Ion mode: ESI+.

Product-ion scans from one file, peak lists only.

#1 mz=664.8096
#Ion m/z,norm. int.
129.103,1489
120.082,518
89.060,643
86.097,9999
84.960,3879
84.081,3269
84.045,494
74.061,1428
72.081,2420
70.066,5078

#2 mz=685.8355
#Ion m/z,norm. int.
133.087,316
129.103,1489
110.072,1199
102.056,378
89.060,643
86.097,9999
84.960,3879
74.061,1428
72.081,2420
70.066,5078

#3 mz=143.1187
#Ion m/z,norm. int.
133.087,795
132.102,452
129.103,3484
110.072,3527
89.061,1620
84.960,9999
84.081,7363
74.061,3718
72.081,5761
56.050,587

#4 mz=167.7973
#Ion m/z,norm. int.
129.103,1411
120.082,552
89.061,657
86.097,9999
84.960,4052
84.081,2983
84.045,417
74.061,1506
72.081,2334
70.066,5283

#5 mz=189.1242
#Ion m/z,norm. int.
183.150,2179
156.078,859
152.072,3615
143.118,838
132.102,1216
110.072,9486
101.072,749
98.061,4182
74.061,9999
56.050,1581

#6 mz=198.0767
#Ion m/z,norm. int.
183.150,1455
152.072,1091
120.082,937
110.072,2749
98.061,2114
88.040,372
84.960,6713
74.061,2304
70.066,9999
56.050,373

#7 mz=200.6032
#Ion m/z,norm. int.
152.072,1091
133.086,561
129.103,2423
110.072,2749
89.061,1008
84.960,6713
84.081,4855
74.061,2304
72.081,3918
70.066,9999

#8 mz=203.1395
#Ion m/z,norm. int.
183.150,5292
156.079,684
152.072,3964
143.119,796
132.102,1033
120.082,3408
110.072,9999
98.061,7685
74.061,8383
56.050,1359

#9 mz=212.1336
#Ion m/z,norm. int.
156.078,319
152.072,1344
130.085,220
129.103,3484
110.072,3527
102.056,807
86.061,219
84.960,9999
74.061,3718
56.050,587

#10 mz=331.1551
#Ion m/z,norm. int.
226.953,9999
191.078,1837

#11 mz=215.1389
#Ion m/z,norm. int.
156.079,404
152.072,1623
133.086,835
132.102,423
110.072,4094
102.128,394
89.061,1501
84.960,9999
74.061,3432
56.050,556

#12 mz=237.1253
#Ion m/z,norm. int.
156.078,319
152.072,1344
110.072,3527
102.056,807
101.072,278
84.960,9999
74.061,3718
56.050,587

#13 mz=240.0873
#Ion m/z,norm. int.
211.146,574
183.150,1455
152.072,1091
120.082,937
110.072,2749
98.061,2114
84.960,6713
74.061,2304
70.066,9999
56.050,373

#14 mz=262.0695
#Ion m/z,norm. int.
211.146,574
183.150,1455
152.072,1091
120.082,937
110.072,2749
98.061,2114
84.960,6713
74.061,2304
70.066,9999
56.050,373

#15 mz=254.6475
#Ion m/z,norm. int.
183.150,2179
156.078,859
152.072,3615
132.102,1216
127.086,405
110.072,9486
102.056,2169
98.061,4182
74.061,9999
56.050,1581

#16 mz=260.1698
#Ion m/z,norm. int.
156.078,859
152.072,3615
135.044,219
129.103,9369
127.086,405
110.072,9486
74.061,9999
58.067,261
56.050,1581

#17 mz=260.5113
#Ion m/z,norm. int.
152.072,634
133.086,326
129.103,1409
110.072,1599
89.061,586
86.097,9999
84.960,3903
74.061,1340
72.081,2279
70.066,5815

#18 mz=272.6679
#Ion m/z,norm. int.
183.150,621
152.072,1030
132.102,347
110.072,2705
98.061,1191
89.061,1242
84.960,7665
74.061,2849
70.066,9999
56.050,450

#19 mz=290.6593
#Ion m/z,norm. int.
156.078,475
152.072,1344
143.118,311
132.102,452
110.072,3527
102.128,407
101.072,278
84.960,9999
74.061,3718
56.050,587

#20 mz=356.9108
#Ion m/z,norm. int.
327.054,891
288.925,2396
192.081,521
191.078,9999
177.062,848
84.960,3227
84.082,2734
70.066,881
64.979,1029

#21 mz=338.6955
#Ion m/z,norm. int.
211.146,855
183.150,2168
152.072,1623
110.072,4094
98.061,3147
88.040,554
87.100,757
84.960,9999
74.061,3432
56.050,556

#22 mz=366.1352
#Ion m/z,norm. int.
183.150,846
129.103,1409
110.072,1599
98.061,1229
86.097,9999
84.960,3903
84.081,2822
74.061,1340
72.081,2279
70.066,5815

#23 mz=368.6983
#Ion m/z,norm. int.
211.146,574
183.150,1455
152.072,1091
132.102,284
110.072,2749
98.061,2114
88.040,372
74.061,2304
70.066,9999
56.050,373

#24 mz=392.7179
#Ion m/z,norm. int.
156.078,475
152.072,1344
133.087,795
110.072,3527
102.056,807
89.061,1620
84.960,9999
74.061,3718
72.081,5761
56.050,587

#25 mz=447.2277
#Ion m/z,norm. int.
156.078,319
152.072,1344
110.072,3527
102.056,807
84.960,9999
74.061,3718
56.050,587

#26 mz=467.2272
#Ion m/z,norm. int.
152.072,545
133.087,322
129.103,1411
110.072,1429
102.056,327
89.061,657
87.100,302
86.097,9999
74.061,1506
70.066,5283

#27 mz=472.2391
#Ion m/z,norm. int.
183.150,608
156.078,240
152.072,1009
133.087,597
129.103,2617
101.072,209
98.061,1167
87.054,801
70.029,9999

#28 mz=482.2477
#Ion m/z,norm. int.
211.146,334
183.150,846
110.072,1599
98.061,1229
89.061,586
88.040,216
87.100,296
86.097,9999
84.960,3903
70.066,5815

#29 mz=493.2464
#Ion m/z,norm. int.
183.150,328
152.072,545
110.072,1429
98.061,630
87.100,302
86.097,9999
74.061,1506
56.050,238

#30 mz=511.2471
#Ion m/z,norm. int.
152.072,545
110.072,1429
89.061,657
86.097,9999
74.061,1506
70.066,5283
56.050,238

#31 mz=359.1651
#Ion m/z,norm. int.
288.925,224
242.927,447
226.953,5082
191.078,934
158.965,2632
106.951,560
90.977,9999

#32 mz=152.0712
#Ion m/z,norm. int.
152.072,1030
133.087,558
129.103,2263
120.082,1054
110.072,2489
98.061,2328
84.960,6152
74.061,1820
70.066,9999
56.050,326

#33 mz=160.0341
#Ion m/z,norm. int.
152.072,1030
129.103,2263
120.082,1054
110.072,2489
98.061,2328
88.040,419
84.960,6152
74.061,1820
70.066,9999
56.050,326

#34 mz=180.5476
#Ion m/z,norm. int.
152.072,1030
133.087,558
129.103,2263
120.082,1054
110.072,2489
98.061,2328
89.061,954
84.960,6152
74.061,1820
70.066,9999

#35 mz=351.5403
#Ion m/z,norm. int.
152.072,1030
129.103,2263
120.082,1054
110.072,2489
98.061,2328
84.960,6152
84.081,4428
74.061,1820
72.081,3459
70.066,9999

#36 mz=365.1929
#Ion m/z,norm. int.
211.146,4572
183.150,7387
156.078,741
152.072,4138
129.103,9096
110.072,9999
98.061,9350
88.040,1684
74.061,7309
56.050,1308

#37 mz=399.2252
#Ion m/z,norm. int.
211.146,674
183.150,1089
152.072,610
120.082,624
110.072,1473
98.061,1378
86.097,9999
84.960,3642
74.061,1077
70.029,6035

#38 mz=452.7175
#Ion m/z,norm. int.
211.146,1138
183.150,1839
129.103,2263
110.072,2489
98.061,2328
84.960,6152
84.081,4428
74.061,1820
72.081,3459
70.066,9999

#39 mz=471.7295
#Ion m/z,norm. int.
183.150,1839
129.103,2263
120.082,1054
110.072,2489
98.061,2328
84.960,6152
84.081,4428
74.061,1820
72.081,3459
70.066,9999

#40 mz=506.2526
#Ion m/z,norm. int.
211.146,1138
183.150,1839
152.072,1030
129.103,2263
120.082,1054
110.072,2489
98.061,2328
84.960,6152
74.061,1820
70.066,9999

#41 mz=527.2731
#Ion m/z,norm. int.
159.092,588
143.118,795
132.102,1210
130.070,1294
127.087,465
102.056,1489
98.061,9999
97.970,215

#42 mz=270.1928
#Ion m/z,norm. int.
211.146,651
183.150,1054
152.072,456
110.072,1286
98.061,1359
88.040,269
87.100,307
86.097,9999
74.061,788
70.066,5712

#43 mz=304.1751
#Ion m/z,norm. int.
211.146,651
183.150,1054
152.072,456
110.072,1286
98.061,1359
88.040,269
87.100,307
86.097,9999
70.066,5712

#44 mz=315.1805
#Ion m/z,norm. int.
211.146,4785
183.150,7758
152.072,3357
135.047,239
110.072,9467
98.061,9999
88.040,1981

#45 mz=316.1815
#Ion m/z,norm. int.
211.146,651
183.150,1054
152.072,456
110.072,1286
98.061,1359
88.040,269
87.100,307
86.097,9999
74.061,788
69.071,312

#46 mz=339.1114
#Ion m/z,norm. int.
211.146,1138
183.150,1846
129.103,2158
120.082,1085
110.072,2251
98.061,2378
84.960,5825
84.081,4165
84.045,1077
70.066,9999

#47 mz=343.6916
#Ion m/z,norm. int.
211.146,651
183.150,1054
152.072,456
110.072,1286
98.061,1359
89.060,507
86.097,9999
84.960,3327
74.061,788
70.066,5712

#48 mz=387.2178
#Ion m/z,norm. int.
211.146,4785
183.150,7758
152.072,3357
135.047,239
107.048,474
98.061,9999
88.040,1981
74.061,5800

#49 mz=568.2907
#Ion m/z,norm. int.
211.146,1138
183.150,1846
152.072,798
132.103,271
110.072,2251
98.061,2378
88.040,471
87.100,537
71.068,265
70.066,9999

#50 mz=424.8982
#Ion m/z,norm. int.
327.054,891
288.925,2396
200.954,1968
192.081,521
191.078,9999
177.062,848
102.128,260
84.082,2734
70.066,881
64.979,1029

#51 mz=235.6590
#Ion m/z,norm. int.
183.150,809
129.103,1089
120.082,528
98.061,1028
86.097,9999
84.961,2827
84.081,2182
84.045,665
72.081,1597
70.066,5014

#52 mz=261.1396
#Ion m/z,norm. int.
211.145,342
183.150,590
116.072,409
98.061,751
88.040,223
87.100,296
86.097,9999
70.066,4428
69.071,443

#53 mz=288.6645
#Ion m/z,norm. int.
211.145,485
183.150,809
129.103,1089
120.082,528
98.061,1028
86.097,9999
84.961,2827
84.081,2182
84.045,665
70.066,5014

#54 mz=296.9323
#Ion m/z,norm. int.
129.103,985
116.072,409
89.060,439
86.097,9999
84.961,2656
84.081,1948
84.045,649
72.081,1467
70.066,4428
69.071,443

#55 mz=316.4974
#Ion m/z,norm. int.
129.103,985
120.081,444
89.060,439
86.097,9999
84.961,2656
84.081,1948
84.045,649
72.081,1467
70.066,4428
69.071,443

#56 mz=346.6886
#Ion m/z,norm. int.
211.145,967
183.150,1614
152.072,595
136.076,543
120.082,1053
110.072,1932
98.061,2051
84.045,1324
74.061,1092
70.066,9999

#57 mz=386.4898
#Ion m/z,norm. int.
183.150,809
129.103,1089
120.082,528
98.061,1028
86.097,9999
84.961,2827
84.081,2182
84.045,665
72.081,1597
70.066,5014

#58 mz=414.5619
#Ion m/z,norm. int.
211.145,485
183.150,809
129.103,1089
120.082,528
98.061,1028
89.060,469
86.097,9999
84.045,665
70.066,5014
69.071,386

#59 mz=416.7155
#Ion m/z,norm. int.
129.103,1089
120.082,528
116.071,364
89.060,469
86.097,9999
84.961,2827
84.081,2182
84.045,665
70.066,5014
69.071,386

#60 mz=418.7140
#Ion m/z,norm. int.
183.150,809
129.103,1089
120.082,528
110.072,969
98.061,1028
86.097,9999
84.961,2827
84.081,2182
84.045,665
70.066,5014

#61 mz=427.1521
#Ion m/z,norm. int.
362.929,370
288.925,224
226.953,5082
191.078,934
158.965,2632
106.951,560
90.977,9999

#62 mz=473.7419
#Ion m/z,norm. int.
211.145,773
183.150,1333
136.077,566
120.081,1003
110.072,1791
98.061,1697
88.040,503
84.045,1465
74.061,890
70.066,9999

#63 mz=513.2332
#Ion m/z,norm. int.
229.154,9999
131.075,9818

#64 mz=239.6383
#Ion m/z,norm. int.
129.103,867
116.072,426
89.061,443
87.100,283
86.097,9999
84.961,2519
84.081,1847
84.045,522
70.066,3864
69.071,496

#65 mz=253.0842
#Ion m/z,norm. int.
229.153,343
171.077,254
167.089,559
166.092,587
136.077,9999
115.088,209
112.085,3469
60.046,4812

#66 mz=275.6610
#Ion m/z,norm. int.
183.149,832
136.077,612
120.082,809
110.072,1548
102.055,438
98.061,1138
88.040,446
84.045,1351
74.061,687
70.066,9999

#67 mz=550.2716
#Ion m/z,norm. int.
211.145,342
183.150,590
116.072,409
98.061,751
88.040,223
87.100,296
86.097,9999
70.066,4428
69.071,443

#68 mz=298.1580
#Ion m/z,norm. int.
129.103,867
116.072,426
89.061,443
86.097,9999
84.961,2519
84.081,1847
84.045,522
72.081,1520
70.066,3864
69.071,496

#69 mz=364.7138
#Ion m/z,norm. int.
183.149,322
110.072,598
98.061,440
87.100,283
86.097,9999
74.061,265

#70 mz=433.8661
#Ion m/z,norm. int.
288.925,2396
192.081,521
191.078,9999
177.062,848
110.072,273
102.128,260
84.960,3227
84.082,2734
70.066,881
64.979,1029

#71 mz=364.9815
#Ion m/z,norm. int.
129.103,867
110.072,598
89.061,443
87.100,283
86.097,9999
84.961,2519
84.081,1847
84.045,522
70.066,3864
69.071,496

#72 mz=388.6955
#Ion m/z,norm. int.
129.103,867
110.072,598
89.061,443
86.097,9999
84.961,2519
84.081,1847
84.045,522
72.081,1520
70.066,3864
69.071,496

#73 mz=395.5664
#Ion m/z,norm. int.
129.103,867
110.072,598
89.061,443
86.097,9999
84.961,2519
84.081,1847
84.045,522
72.081,1520
70.066,3864
69.071,496

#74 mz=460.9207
#Ion m/z,norm. int.
129.103,867
116.072,426
89.061,443
86.097,9999
84.961,2519
84.081,1847
84.045,522
72.081,1520
70.066,3864
69.071,496

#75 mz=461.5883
#Ion m/z,norm. int.
129.103,867
116.072,426
89.061,443
86.097,9999
84.961,2519
84.081,1847
84.045,522
72.081,1520
70.066,3864
69.071,496

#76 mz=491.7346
#Ion m/z,norm. int.
129.103,867
116.072,426
89.061,443
86.097,9999
84.961,2519
84.081,1847
84.045,522
72.081,1520
70.066,3864
69.071,496

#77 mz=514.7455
#Ion m/z,norm. int.
116.072,426
89.061,443
87.100,283
86.097,9999
84.081,1847
84.045,522
70.066,3864
69.071,496
57.070,251

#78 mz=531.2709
#Ion m/z,norm. int.
116.072,426
87.100,283
86.097,9999
70.066,3864
69.071,728

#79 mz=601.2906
#Ion m/z,norm. int.
183.149,322
110.072,598
87.100,283
86.097,9999
74.061,265
70.066,3864
69.071,728

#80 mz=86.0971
#Ion m/z,norm. int.
86.097,9999
84.081,1847
84.045,522
71.069,98
70.066,3864
69.071,496
60.046,114

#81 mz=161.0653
#Ion m/z,norm. int.
129.103,845
116.072,444
110.072,513
86.097,9999
84.960,2370
84.081,1899
84.045,475
72.081,1549
70.066,3774
69.071,462

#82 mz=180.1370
#Ion m/z,norm. int.
151.041,266
133.086,210
129.103,845
86.097,9999
84.081,1899
74.024,572
70.029,233
69.071,462

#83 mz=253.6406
#Ion m/z,norm. int.
151.041,266
116.072,444
89.061,412
87.100,274
86.097,9999
84.960,2370
84.081,1899
72.081,1549
70.029,233
69.071,462

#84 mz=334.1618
#Ion m/z,norm. int.
129.103,845
116.072,444
89.061,412
87.100,274
86.097,9999
84.960,2370
84.081,1899
84.045,475
70.066,3774
69.071,781

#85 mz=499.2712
#Ion m/z,norm. int.
151.041,264
116.072,441
87.100,272
86.060,9999
74.024,785
70.066,3750
69.071,776

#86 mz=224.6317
#Ion m/z,norm. int.
129.103,893
116.072,426
89.060,440
86.097,9999
84.960,2427
84.081,1954
74.024,777
72.081,1634
70.066,3759
69.071,417

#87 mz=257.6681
#Ion m/z,norm. int.
164.095,3569
156.079,1780
136.077,6713
130.054,1535
120.082,9999
112.086,2361
102.128,4333
101.072,2466
87.053,1783
60.046,3747

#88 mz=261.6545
#Ion m/z,norm. int.
129.103,893
116.072,426
89.060,440
87.100,267
86.097,9999
84.081,1954
84.045,440
70.066,3759
70.030,350
69.071,417

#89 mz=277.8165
#Ion m/z,norm. int.
129.103,893
116.072,426
89.060,440
86.097,9999
84.960,2427
84.081,1954
84.045,440
74.024,777
72.081,1634
70.066,3759

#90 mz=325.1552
#Ion m/z,norm. int.
151.040,300
116.072,426
87.100,267
86.097,9999
84.081,1954
84.045,440
74.024,777
69.071,417

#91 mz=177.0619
#Ion m/z,norm. int.
158.965,3112
106.951,855
90.977,9999

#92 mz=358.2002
#Ion m/z,norm. int.
164.095,444
136.077,991
129.103,4572
116.072,2178
110.072,2140
88.040,686
84.081,9999
84.045,2251
70.030,1791
60.046,553

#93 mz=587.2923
#Ion m/z,norm. int.
151.040,299
129.103,889
116.072,423
89.060,438
86.060,9999
84.960,2414
84.045,2381
72.081,1626
70.066,3740
69.071,859

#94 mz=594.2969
#Ion m/z,norm. int.
151.040,300
133.086,245
116.072,426
87.100,267
86.097,9999
84.081,1954
74.024,777
70.030,350
69.071,417
57.071,255

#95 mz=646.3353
#Ion m/z,norm. int.
151.040,300
129.103,893
116.072,426
87.100,267
86.097,9999
84.081,1954
84.045,440
74.024,777
70.066,3759
69.071,864

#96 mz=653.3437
#Ion m/z,norm. int.
129.103,893
116.072,426
89.060,440
86.097,9999
84.960,2427
84.081,1954
84.045,440
74.024,777
72.081,1634
70.066,3759

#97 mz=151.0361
#Ion m/z,norm. int.
129.103,948
116.072,447
89.061,441
86.097,9999
84.960,2585
84.081,2087
74.024,795
72.081,1755
70.029,376
57.071,313

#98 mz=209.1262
#Ion m/z,norm. int.
129.103,948
116.072,447
89.061,441
86.097,9999
84.960,2585
84.081,2087
74.024,795
72.081,1755
70.066,4011
70.029,376

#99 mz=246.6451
#Ion m/z,norm. int.
129.103,948
116.072,447
89.061,441
86.097,9999
84.960,2585
84.081,2087
74.024,795
72.081,1755
70.066,4011
70.029,376

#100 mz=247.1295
#Ion m/z,norm. int.
151.040,295
116.072,447
87.100,302
86.097,9999
74.024,795
70.029,376
69.071,384
